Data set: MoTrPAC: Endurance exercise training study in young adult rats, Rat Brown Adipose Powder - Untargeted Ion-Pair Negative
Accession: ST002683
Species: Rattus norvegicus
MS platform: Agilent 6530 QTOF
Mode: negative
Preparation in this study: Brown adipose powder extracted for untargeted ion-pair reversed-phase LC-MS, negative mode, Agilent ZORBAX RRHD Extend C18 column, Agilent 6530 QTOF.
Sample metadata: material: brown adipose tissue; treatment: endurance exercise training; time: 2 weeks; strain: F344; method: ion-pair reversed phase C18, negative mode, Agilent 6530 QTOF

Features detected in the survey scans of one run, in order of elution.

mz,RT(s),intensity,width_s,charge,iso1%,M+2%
1169.121,518,5.1e3,7,1,38,-
885.055,518,4.1e3,10,-,-,-
546.064,518,3.8e3,5,-,-,-
709.115,518,3.6e3,7,-,-,-
879.038,518,2.9e3,10,1,36,-
529.004,518,2.7e3,15,-,-,-
532.043,518,2.3e3,8,-,-,-
1185.086,518,2.2e3,12,-,-,-
535.019,518,2.1e3,15,-,-,-
516.011,519,1.1e4,14,-,-,-
678.156,519,4.4e3,5,1,34,-
1025.218,519,2.7e3,4,-,-,-
619.233,519,2.3e3,4,-,-,-
394.090,520,1.1e4,6,1,19,-
411.040,520,4.9e3,4,-,-,-
600.989,520,3.9e3,24,-,-,-
391.116,520,3.4e3,5,-,-,-
594.971,520,2.9e3,12,-,-,-
331.095,520,2.6e3,5,-,-,-
1011.310,520,2.6e3,12,1,61,29
407.042,520,2.2e3,6,-,-,-
217.120,521,2.2e3,5,-,-,-
855.226,522,8.1e3,6,1,40,14
869.213,526,3.8e3,5,1,42,-
161.914,526,3.4e3,24,-,-,-
685.965,526,2.6e3,16,-,-,-
141.017,526,2.6e3,20,-,-,-
143.991,526,2.5e3,22,-,-,-
299.006,527,2.6e3,24,-,-,-
381.009,527,2.2e3,22,-,-,-
330.061,528,2.9e3,6,-,-,-
219.978,530,3.3e3,21,-,-,-
217.003,531,4.8e3,26,1,13,-
476.094,534,4.3e3,7,1,41,18
225.927,535,4.2e3,13,-,-,-
59.015,538,2.8e3,36,-,-,-
280.159,538,2.5e3,23,-,-,-
413.024,539,3.2e3,6,-,-,-
582.192,540,1.1e4,6,1,32,-
982.020,541,2.2e3,3,-,-,-
